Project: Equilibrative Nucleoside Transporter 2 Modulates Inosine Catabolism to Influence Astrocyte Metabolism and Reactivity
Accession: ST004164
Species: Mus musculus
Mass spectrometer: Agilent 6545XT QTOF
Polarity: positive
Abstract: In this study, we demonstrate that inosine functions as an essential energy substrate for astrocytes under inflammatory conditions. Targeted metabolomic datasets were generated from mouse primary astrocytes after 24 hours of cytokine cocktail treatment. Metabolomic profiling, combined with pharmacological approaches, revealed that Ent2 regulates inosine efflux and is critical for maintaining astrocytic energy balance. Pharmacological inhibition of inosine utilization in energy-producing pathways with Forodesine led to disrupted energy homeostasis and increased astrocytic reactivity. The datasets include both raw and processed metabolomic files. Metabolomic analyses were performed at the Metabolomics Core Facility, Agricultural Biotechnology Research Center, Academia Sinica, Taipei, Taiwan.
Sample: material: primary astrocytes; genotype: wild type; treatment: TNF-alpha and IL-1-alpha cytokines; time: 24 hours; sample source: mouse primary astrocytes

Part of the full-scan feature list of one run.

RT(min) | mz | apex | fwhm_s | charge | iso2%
0.80 | 675.260 | 1.3e3 | 2 | - | -
0.80 | 659.285 | 1.3e3 | 2 | - | -
0.81 | 654.331 | 1.4e4 | 2 | 1 | 4
0.81 | 695.357 | 8.8e3 | 2 | 1 | -
0.81 | 589.326 | 3.2e3 | 2 | 1 | -
0.81 | 637.304 | 1.7e3 | 3 | 1 | -
0.82 | 491.359 | 1.5e4 | 1 | - | -
0.82 | 686.356 | 2.5e3 | 2 | 1 | -
0.82 | 531.273 | 2.1e3 | 3 | 1 | -
0.82 | 371.100 | 1.9e3 | 3 | 1 | -
0.82 | 548.299 | 1.7e3 | 3 | 1 | -
0.82 | 463.129 | 1.5e3 | 2 | 1 | -
0.82 | 313.273 | 1.5e3 | 2 | - | -
0.82 | 223.063 | 1.4e3 | 3 | - | -
0.82 | 502.315 | 1.3e3 | 2 | - | -
0.82 | 554.174 | 1.3e3 | 3 | 1 | 36
0.82 | 543.341 | 1.3e3 | 2 | - | -
0.83 | 434.312 | 4.9e4 | 2 | 1 | -
0.83 | 398.241 | 1.4e4 | 2 | 1 | -
0.83 | 473.264 | 4.1e3 | 1 | 1 | -
0.83 | 393.287 | 5.5e5 | 2 | 1 | 1
0.83 | 376.260 | 2.6e5 | 2 | 1 | 1
0.84 | 415.212 | 4.4e4 | 2 | 1 | 2
0.84 | 432.237 | 1.3e4 | 2 | 1 | -
0.84 | 119.086 | 4.8e3 | 3 | 1 | -
0.84 | 368.982 | 2.6e3 | 18 | - | -
0.84 | 723.923 | 1.8e3 | 13 | - | -
0.84 | 135.081 | 1.6e3 | 3 | - | -
0.84 | 281.138 | 1.2e3 | 3 | - | -
0.85 | 721.926 | 2.1e3 | 18 | - | -
0.85 | 487.961 | 1.8e3 | 18 | - | -
0.85 | 485.964 | 1.3e3 | 18 | - | -
0.93 | 370.979 | 2.6e3 | 19 | - | -
0.96 | 98.975 | 4.7e3 | 5 | - | -
0.98 | 224.128 | 4.3e3 | 14 | 1 | -
0.99 | 215.223 | 1.3e3 | 8 | - | -
1.04 | 118.086 | 2.4e3 | 16 | - | -
1.10 | 181.026 | 3.5e3 | 15 | - | -
1.11 | 192.160 | 9.8e4 | 13 | - | -
1.11 | 174.148 | 1.8e4 | 12 | - | -
1.12 | 239.149 | 4.0e3 | 4 | 1 | -
1.12 | 283.174 | 2.2e3 | 3 | - | -
1.12 | 261.130 | 1.6e3 | 3 | - | -
1.13 | 217.104 | 3.8e3 | 3 | - | -
1.13 | 89.060 | 3.4e3 | 3 | - | -
1.13 | 138.091 | 3.4e3 | 14 | - | -
1.13 | 133.086 | 1.5e3 | 4 | - | -
1.13 | 312.977 | 3.7e4 | 2 | 1 | 8
1.13 | 195.123 | 5.5e3 | 4 | 1 | -
1.13 | 130.159 | 2.2e3 | 3 | - | -
1.13 | 83.060 | 2.1e3 | 4 | - | -
1.13 | 257.971 | 1.7e3 | 4 | - | -
1.13 | 227.177 | 1.3e3 | 3 | - | -
1.14 | 344.019 | 5.8e3 | 2 | 1 | -
1.14 | 298.096 | 4.1e3 | 2 | - | -
1.14 | 136.062 | 1.6e3 | 2 | - | -
1.15 | 227.223 | 1.4e3 | 5 | - | -
1.19 | 103.955 | 1.2e3 | 18 | - | -
1.23 | 135.017 | 7.9e3 | 6 | - | -
1.23 | 139.972 | 1.3e3 | 6 | - | -
1.23 | 157.083 | 1.3e4 | 4 | 1 | -
1.23 | 74.096 | 3.1e3 | 5 | - | -
1.23 | 137.013 | 2.3e3 | 5 | - | -
1.24 | 134.063 | 2.2e3 | 6 | - | -
1.24 | 97.065 | 1.7e3 | 19 | - | -
1.25 | 122.097 | 3.9e5 | 4 | 1 | -
1.25 | 174.148 | 2.4e4 | 5 | 1 | 4
1.25 | 253.008 | 2.0e4 | 4 | 1 | 6
1.25 | 142.962 | 1.7e4 | 6 | 1 | 7
1.25 | 108.080 | 4.1e3 | 4 | - | -
1.25 | 148.112 | 2.0e3 | 4 | - | -
1.25 | 154.123 | 1.9e3 | 5 | - | -
1.25 | 107.072 | 1.9e3 | 5 | - | -
1.25 | 114.967 | 1.3e3 | 7 | - | -
1.26 | 231.027 | 7.0e5 | 6 | 1 | 6
1.26 | 199.984 | 2.8e5 | 6 | 1 | 4
1.26 | 156.139 | 1.3e5 | 4 | 1 | -
1.26 | 136.112 | 3.8e4 | 4 | 1 | -
1.26 | 174.004 | 3.2e4 | 6 | 1 | 6
1.26 | 116.016 | 1.3e4 | 7 | 1 | 4
1.26 | 58.065 | 1.0e4 | 5 | - | -
1.26 | 150.128 | 9.0e3 | 4 | 1 | -
1.26 | 116.983 | 5.5e3 | 6 | - | -
1.26 | 121.089 | 4.5e3 | 4 | - | -
1.26 | 164.144 | 3.7e3 | 4 | 1 | -
1.26 | 386.155 | 3.1e3 | 4 | 1 | 12
1.26 | 84.974 | 3.0e3 | 7 | - | -
1.26 | 180.175 | 2.1e3 | 4 | 1 | -
1.26 | 77.038 | 1.9e3 | 5 | - | -
1.26 | 120.081 | 1.8e3 | 4 | - | -
1.26 | 106.065 | 1.6e3 | 5 | - | -
1.26 | 88.112 | 1.4e3 | 5 | - | -
1.26 | 268.981 | 1.4e3 | 3 | - | -
1.26 | 372.140 | 1.3e3 | 3 | - | -
1.27 | 192.160 | 1.8e5 | 5 | 1 | 1
1.27 | 142.122 | 3.4e4 | 3 | 1 | -
1.27 | 116.107 | 2.5e4 | 5 | 1 | -
1.27 | 162.127 | 2.0e3 | 5 | 1 | -
1.27 | 152.107 | 2.0e3 | 4 | - | -
1.27 | 81.070 | 1.6e3 | 6 | - | -
1.27 | 102.128 | 1.6e3 | 5 | - | -
1.27 | 79.054 | 1.4e3 | 5 | - | -
1.28 | 98.096 | 5.1e3 | 5 | - | -
1.28 | 198.149 | 2.4e3 | 4 | - | -
1.28 | 170.117 | 1.9e3 | 4 | - | -
1.28 | 100.076 | 1.8e3 | 4 | - | -
1.28 | 178.158 | 1.5e3 | 5 | - | -
1.28 | 138.091 | 5.5e4 | 2 | 1 | -
1.28 | 281.160 | 3.2e3 | 2 | - | -
1.28 | 119.086 | 2.3e3 | 2 | - | -
1.29 | 312.978 | 6.5e5 | 2 | 1 | 15
1.29 | 344.020 | 2.4e5 | 2 | 1 | -
1.29 | 195.123 | 1.0e5 | 2 | 1 | 1
1.29 | 239.149 | 8.3e4 | 2 | 1 | 1
1.29 | 346.034 | 5.7e4 | 2 | 1 | 6
1.29 | 283.175 | 4.7e4 | 2 | 1 | -
1.29 | 217.104 | 4.6e4 | 2 | 1 | -
1.29 | 123.055 | 3.9e4 | 2 | 1 | -
1.29 | 89.060 | 3.7e4 | 2 | 1 | 5
1.29 | 229.010 | 2.7e4 | 2 | 1 | 5
1.29 | 344.228 | 2.6e4 | 2 | 1 | -
1.29 | 257.971 | 2.3e4 | 2 | 1 | 9
1.29 | 388.254 | 2.1e4 | 2 | 1 | -
1.29 | 133.086 | 1.8e4 | 2 | - | -
1.29 | 227.176 | 1.6e4 | 2 | - | -
1.29 | 83.060 | 1.5e4 | 2 | 1 | 4
1.29 | 432.279 | 1.4e4 | 2 | - | -
1.29 | 368.015 | 1.3e4 | 2 | 1 | 9
1.29 | 111.091 | 1.3e4 | 3 | 1 | -
1.29 | 327.201 | 1.3e4 | 2 | - | -
1.29 | 300.201 | 1.2e4 | 2 | - | -
1.29 | 261.130 | 1.2e4 | 2 | - | -
1.29 | 187.053 | 9.7e3 | 2 | - | -
1.29 | 202.180 | 8.7e3 | 2 | 1 | -
1.29 | 97.076 | 8.0e3 | 2 | - | -
1.29 | 476.306 | 7.8e3 | 2 | - | -
1.29 | 461.134 | 5.4e3 | 2 | - | -
1.29 | 305.157 | 5.2e3 | 2 | - | -
1.29 | 315.976 | 5.1e3 | 2 | - | -
1.29 | 177.112 | 5.0e3 | 2 | - | -
1.29 | 316.987 | 4.9e3 | 2 | - | -
1.29 | 520.332 | 4.2e3 | 2 | - | -
1.29 | 286.997 | 4.0e3 | 2 | - | -
1.29 | 304.299 | 3.7e3 | 2 | - | -
1.29 | 332.331 | 3.4e3 | 2 | - | -
1.29 | 564.357 | 2.8e3 | 1 | - | -
1.29 | 143.082 | 2.7e3 | 2 | - | -
1.29 | 371.226 | 2.5e3 | 1 | - | -
1.29 | 139.123 | 2.5e3 | 3 | - | -
1.29 | 115.056 | 2.2e3 | 2 | - | -
1.29 | 297.100 | 2.2e3 | 2 | - | -
1.29 | 228.116 | 2.2e3 | 2 | - | -
1.29 | 100.112 | 2.1e3 | 1 | - | -
1.29 | 196.169 | 2.1e3 | 2 | - | -
1.29 | 312.046 | 1.9e3 | 1 | - | -
1.29 | 461.042 | 1.9e3 | 2 | - | -
1.29 | 153.138 | 1.7e3 | 2 | - | -
1.29 | 147.988 | 1.6e3 | 2 | - | -
1.29 | 124.076 | 1.5e3 | 2 | - | -
1.29 | 238.092 | 1.4e3 | 2 | - | -
1.29 | 244.263 | 1.4e3 | 2 | - | -
1.29 | 289.012 | 1.3e3 | 2 | - | -
1.29 | 226.929 | 1.2e3 | 2 | - | -
1.30 | 366.001 | 3.6e4 | 2 | 1 | -
1.30 | 125.071 | 2.5e4 | 2 | 1 | -
1.30 | 173.078 | 1.5e4 | 2 | 1 | -
1.30 | 151.096 | 1.0e4 | 3 | - | -
1.30 | 402.071 | 7.1e3 | 2 | 1 | -
1.30 | 157.097 | 7.0e3 | 2 | - | -
1.30 | 404.087 | 4.4e3 | 2 | - | -
1.30 | 208.154 | 3.5e3 | 2 | - | -
1.30 | 80.050 | 2.9e3 | 2 | - | -
1.30 | 59.060 | 2.8e3 | 38 | - | -
1.30 | 381.973 | 2.2e3 | 2 | - | -
1.30 | 82.065 | 2.1e3 | 2 | - | -
1.30 | 108.044 | 2.0e3 | 2 | - | -
1.30 | 82.052 | 1.6e3 | 5 | - | -
1.30 | 159.082 | 1.6e3 | 2 | - | -
1.31 | 298.097 | 1.5e5 | 2 | 1 | 2
1.31 | 136.062 | 2.8e4 | 2 | 1 | -
1.31 | 110.071 | 1.3e3 | 17 | - | -
1.32 | 130.159 | 8.8e3 | 3 | 1 | -
1.32 | 111.055 | 6.7e3 | 5 | 1 | -
1.38 | 226.180 | 1.9e4 | 3 | - | -
1.38 | 266.172 | 9.6e3 | 3 | 1 | -
1.38 | 244.190 | 2.4e3 | 3 | - | -
1.38 | 198.185 | 1.6e3 | 3 | 1 | -
1.40 | 122.081 | 1.3e3 | 7 | - | -
1.43 | 386.083 | 6.2e3 | 5 | 1 | 9
1.43 | 181.109 | 3.2e3 | 6 | - | -
1.46 | 346.034 | 3.1e3 | 6 | 1 | 12
1.47 | 167.093 | 4.0e4 | 7 | 1 | -
1.47 | 81.045 | 2.7e3 | 8 | - | -
1.47 | 368.016 | 1.5e3 | 5 | - | -
1.47 | 314.992 | 3.8e3 | 5 | 1 | 13
1.47 | 139.097 | 2.2e3 | 8 | - | -
1.47 | 212.165 | 1.4e3 | 3 | - | -
1.49 | 122.081 | 1.5e3 | 17 | - | -
1.50 | 284.994 | 1.3e3 | 6 | - | -
1.52 | 150.112 | 1.9e3 | 11 | - | -
1.52 | 132.012 | 1.8e4 | 7 | 1 | 5
1.57 | 201.102 | 1.6e3 | 42 | - | -
1.60 | 84.045 | 1.3e3 | 11 | - | -
1.61 | 108.044 | 1.8e3 | 10 | - | -
1.61 | 86.060 | 1.4e3 | 40 | - | -
1.62 | 143.081 | 1.3e4 | 9 | 1 | -
1.62 | 126.055 | 2.3e3 | 9 | - | -
1.62 | 200.094 | 1.5e3 | 27 | - | -
1.63 | 125.071 | 9.8e3 | 10 | - | -
1.64 | 150.055 | 1.9e3 | 11 | - | -
1.64 | 82.065 | 1.8e3 | 10 | - | -
1.65 | 144.927 | 2.0e3 | 33 | - | -
1.67 | 109.051 | 3.4e3 | 8 | - | -
1.67 | 92.024 | 2.1e3 | 9 | - | -
1.68 | 136.063 | 7.1e5 | 9 | 1 | -
1.68 | 119.035 | 1.9e4 | 9 | 1 | -
1.68 | 94.040 | 1.3e3 | 10 | - | -
1.70 | 106.066 | 6.7e3 | 12 | 1 | -
1.71 | 153.074 | 1.9e3 | 14 | - | -
1.71 | 77.038 | 1.5e3 | 14 | - | -
1.74 | 152.070 | 2.5e4 | 13 | - | -
1.76 | 448.011 | 1.5e3 | 9 | - | -
1.77 | 99.081 | 4.9e3 | 11 | 1 | -
1.77 | 118.086 | 3.2e3 | 37 | - | -
1.77 | 128.953 | 3.0e3 | 29 | - | -
1.78 | 116.107 | 1.0e4 | 11 | 1 | -
1.78 | 150.112 | 2.2e3 | 9 | - | -
1.78 | 103.955 | 1.4e3 | 17 | - | -
1.79 | 268.103 | 6.4e3 | 12 | 1 | -
1.80 | 58.065 | 4.2e3 | 12 | - | -
1.80 | 112.051 | 1.9e3 | 11 | - | -
1.82 | 227.186 | 3.7e3 | 26 | 1 | -
1.82 | 114.066 | 1.4e5 | 10 | 1 | -
1.82 | 159.028 | 4.3e3 | 6 | - | -
1.83 | 158.165 | 1.6e4 | 21 | 1 | -
1.83 | 72.081 | 5.2e3 | 24 | 1 | -
1.83 | 127.123 | 3.5e3 | 25 | 1 | -
1.83 | 98.096 | 3.5e3 | 26 | 1 | -
1.84 | 215.223 | 3.1e4 | 4 | 1 | -
1.84 | 84.081 | 1.9e4 | 24 | 1 | -
1.84 | 146.165 | 1.6e4 | 7 | 1 | -
1.84 | 203.223 | 1.0e4 | 4 | 1 | -
1.84 | 129.139 | 1.0e4 | 5 | 1 | -
1.84 | 89.108 | 5.8e3 | 21 | - | -
1.84 | 112.112 | 4.0e3 | 4 | 1 | -
1.84 | 141.138 | 3.2e3 | 21 | - | -
1.84 | 115.123 | 1.8e3 | 23 | - | -
1.85 | 227.223 | 1.9e4 | 24 | 1 | -
1.85 | 121.040 | 4.4e3 | 10 | - | -
1.85 | 86.096 | 1.6e3 | 35 | - | -
1.86 | 224.128 | 3.7e3 | 37 | - | -
1.88 | 127.073 | 4.5e3 | 3 | - | -
1.88 | 182.030 | 4.0e3 | 10 | - | -
1.88 | 103.086 | 1.4e3 | 13 | - | -
1.89 | 137.046 | 1.4e5 | 5 | 1 | -
1.89 | 110.035 | 1.7e3 | 6 | - | -
1.89 | 116.053 | 1.4e3 | 10 | - | -
1.90 | 200.047 | 2.7e4 | 2 | 1 | 22
1.90 | 154.042 | 1.5e4 | 2 | 1 | 27
1.90 | 119.073 | 1.8e3 | 2 | - | -
1.90 | 149.024 | 1.3e3 | 2 | - | -
1.92 | 446.052 | 1.4e3 | 5 | - | -
2.03 | 88.064 | 3.3e3 | 11 | - | -
2.04 | 177.043 | 6.3e3 | 11 | - | -
2.04 | 141.067 | 1.4e3 | 11 | - | -
2.05 | 179.040 | 5.3e3 | 12 | - | -
2.05 | 105.090 | 2.8e3 | 11 | - | -
2.05 | 340.047 | 1.9e3 | 12 | - | -
2.06 | 338.049 | 2.6e3 | 12 | - | -
2.06 | 287.044 | 2.0e3 | 12 | - | -
2.06 | 52.087 | 1.9e3 | 11 | - | -
2.06 | 232.043 | 1.8e3 | 12 | - | -
2.06 | 181.037 | 1.5e3 | 12 | - | -
2.06 | 230.046 | 1.3e3 | 12 | - | -
2.07 | 285.046 | 3.0e3 | 12 | - | -
2.07 | 283.049 | 1.6e3 | 13 | - | -
2.08 | 150.022 | 1.3e3 | 2 | - | -
2.09 | 183.996 | 1.9e3 | 5 | - | -
2.09 | 181.999 | 1.7e3 | 5 | - | -
2.11 | 137.045 | 7.5e3 | 10 | 1 | -
2.11 | 136.062 | 1.9e3 | 13 | - | -
2.11 | 149.023 | 1.6e3 | 10 | - | -
2.11 | 112.051 | 1.4e3 | 5 | - | -
2.11 | 399.346 | 1.3e3 | 20 | - | -
2.17 | 155.081 | 1.5e3 | 6 | - | -
2.18 | 186.022 | 1.3e4 | 5 | 1 | 4
2.18 | 114.037 | 8.2e3 | 5 | 1 | -
2.18 | 99.055 | 3.2e3 | 5 | - | -
2.18 | 199.054 | 1.9e3 | 4 | - | -
2.19 | 217.064 | 1.0e5 | 4 | 1 | 2
2.19 | 203.049 | 3.6e4 | 5 | 1 | 3
2.19 | 201.087 | 1.9e4 | 5 | 1 | -
2.19 | 100.021 | 8.2e3 | 5 | 1 | 5
2.19 | 146.027 | 5.8e3 | 5 | - | -
2.19 | 172.006 | 3.5e3 | 5 | - | -
2.19 | 223.068 | 2.5e3 | 5 | - | -
2.19 | 160.042 | 2.3e3 | 5 | - | -
2.19 | 103.054 | 2.1e3 | 6 | - | -
2.19 | 144.065 | 1.8e3 | 6 | - | -
2.19 | 98.060 | 1.5e3 | 7 | - | -
2.19 | 315.111 | 1.3e3 | 5 | - | -
2.19 | 140.016 | 1.3e3 | 4 | - | -
2.19 | 58.995 | 1.2e3 | 6 | - | -
2.20 | 225.030 | 4.5e3 | 5 | 1 | -
2.20 | 185.038 | 2.1e3 | 5 | - | -
2.21 | 120.081 | 2.1e4 | 6 | 1 | -
2.21 | 230.131 | 5.7e3 | 7 | 1 | 5
2.22 | 166.086 | 3.4e3 | 6 | 1 | -
2.22 | 187.071 | 1.8e3 | 7 | - | -
2.22 | 77.038 | 1.4e3 | 9 | - | -
2.23 | 273.175 | 5.0e4 | 7 | 1 | 3
2.23 | 185.074 | 3.6e3 | 8 | - | -
2.24 | 334.052 | 1.2e4 | 4 | 1 | 7
2.24 | 152.057 | 8.0e3 | 9 | - | -
2.25 | 356.034 | 2.0e3 | 4 | - | -
2.26 | 188.070 | 5.4e3 | 7 | 1 | -
2.26 | 159.091 | 2.5e3 | 7 | 1 | -
2.27 | 271.085 | 4.4e3 | 4 | 1 | -
2.27 | 132.080 | 1.2e3 | 6 | - | -
2.27 | 138.091 | 4.7e3 | 48 | - | -
2.28 | 182.056 | 2.5e3 | 4 | - | -
2.31 | 110.071 | 1.5e3 | 17 | - | -
2.32 | 357.133 | 1.9e3 | 10 | 1 | -
2.33 | 379.115 | 1.6e3 | 9 | - | -
2.34 | 282.052 | 2.4e3 | 4 | - | -
2.35 | 260.069 | 7.0e3 | 4 | 1 | -
2.35 | 116.107 | 5.3e3 | 45 | - | -
2.35 | 98.975 | 1.8e3 | 30 | - | -
2.36 | 284.067 | 2.3e4 | 4 | 1 | 3
2.36 | 262.085 | 1.9e4 | 4 | 1 | 3
2.36 | 244.075 | 1.3e4 | 4 | - | -
2.36 | 214.017 | 9.8e3 | 4 | 1 | 4
2.36 | 130.050 | 7.2e3 | 4 | - | -
2.36 | 231.043 | 6.1e3 | 4 | 1 | -
2.36 | 245.059 | 6.1e3 | 4 | - | -
2.36 | 227.048 | 4.0e3 | 4 | 1 | -
2.36 | 116.016 | 3.5e3 | 4 | - | -
2.36 | 83.060 | 2.6e3 | 46 | - | -
2.36 | 300.040 | 2.4e3 | 4 | - | -
2.36 | 117.065 | 1.8e3 | 4 | - | -
2.36 | 103.086 | 1.3e3 | 18 | - | -
2.37 | 84.045 | 4.5e3 | 4 | - | -
2.37 | 147.077 | 2.1e3 | 4 | - | -
2.37 | 133.043 | 1.5e3 | 4 | - | -
2.37 | 386.083 | 2.0e3 | 10 | 1 | -
2.37 | 139.097 | 2.0e3 | 9 | - | -
2.38 | 303.185 | 1.3e3 | 9 | - | -
2.39 | 220.118 | 2.0e3 | 4 | - | -
2.40 | 112.051 | 4.5e3 | 11 | - | -
2.42 | 144.927 | 1.6e3 | 9 | - | -
2.42 | 500.137 | 1.4e3 | 4 | 1 | -
2.43 | 128.953 | 2.4e3 | 9 | - | -
2.44 | 189.033 | 1.8e3 | 3 | - | -
2.46 | 282.119 | 1.4e3 | 6 | - | -
2.47 | 193.119 | 1.3e3 | 8 | - | -
2.47 | 209.053 | 1.2e3 | 3 | - | -
2.47 | 187.071 | 8.5e3 | 3 | 1 | -
2.47 | 122.081 | 6.4e3 | 8 | - | -
2.47 | 58.065 | 2.5e3 | 45 | - | -
2.47 | 335.105 | 2.3e3 | 4 | 1 | -
2.48 | 84.081 | 3.5e4 | 19 | 1 | -
2.48 | 129.139 | 1.3e4 | 16 | - | -
2.48 | 98.096 | 6.5e3 | 23 | 1 | -
2.48 | 127.123 | 5.9e3 | 19 | 1 | -
2.48 | 227.186 | 3.2e3 | 17 | - | -
2.48 | 115.123 | 2.9e3 | 18 | - | -
2.48 | 123.081 | 1.4e3 | 45 | - | -
2.48 | 141.010 | 1.4e3 | 5 | - | -
2.48 | 91.054 | 1.3e3 | 22 | - | -
2.48 | 198.196 | 1.3e3 | 18 | - | -
2.49 | 86.096 | 4.0e4 | 7 | 1 | -
2.49 | 157.005 | 2.1e4 | 4 | 1 | 24
2.49 | 200.095 | 1.0e4 | 15 | - | -
2.49 | 153.010 | 5.3e3 | 4 | 1 | 23
2.49 | 181.005 | 5.1e3 | 4 | - | -
2.49 | 260.006 | 4.6e3 | 6 | 1 | 34
2.49 | 134.060 | 4.1e3 | 5 | - | -
2.49 | 104.071 | 2.8e3 | 23 | - | -
2.49 | 77.038 | 1.6e3 | 6 | - | -
2.49 | 125.015 | 1.4e3 | 5 | - | -
2.49 | 155.026 | 1.4e3 | 4 | - | -
2.49 | 106.065 | 1.2e3 | 6 | - | -
2.50 | 216.042 | 1.8e5 | 4 | 1 | 23
2.50 | 170.037 | 1.4e5 | 4 | 1 | 24
2.50 | 199.016 | 4.4e4 | 4 | 1 | 22
2.50 | 135.068 | 9.8e3 | 4 | - | -
2.50 | 132.102 | 5.7e3 | 7 | - | -
2.50 | 228.226 | 3.5e3 | 37 | - | -
2.50 | 129.010 | 2.7e3 | 4 | - | -
2.50 | 107.049 | 1.6e3 | 4 | - | -
2.50 | 94.041 | 1.5e3 | 4 | - | -
2.50 | 183.002 | 1.5e3 | 5 | - | -
2.51 | 215.223 | 4.2e4 | 12 | - | -
2.51 | 139.123 | 3.6e3 | 45 | 1 | -
2.51 | 69.070 | 1.3e3 | 7 | - | -
2.52 | 203.223 | 9.2e3 | 13 | 1 | -
2.52 | 89.108 | 8.8e3 | 18 | - | -
2.52 | 141.138 | 6.5e3 | 17 | - | -
2.52 | 342.123 | 6.2e3 | 3 | 1 | -
2.52 | 112.112 | 4.9e3 | 17 | - | -
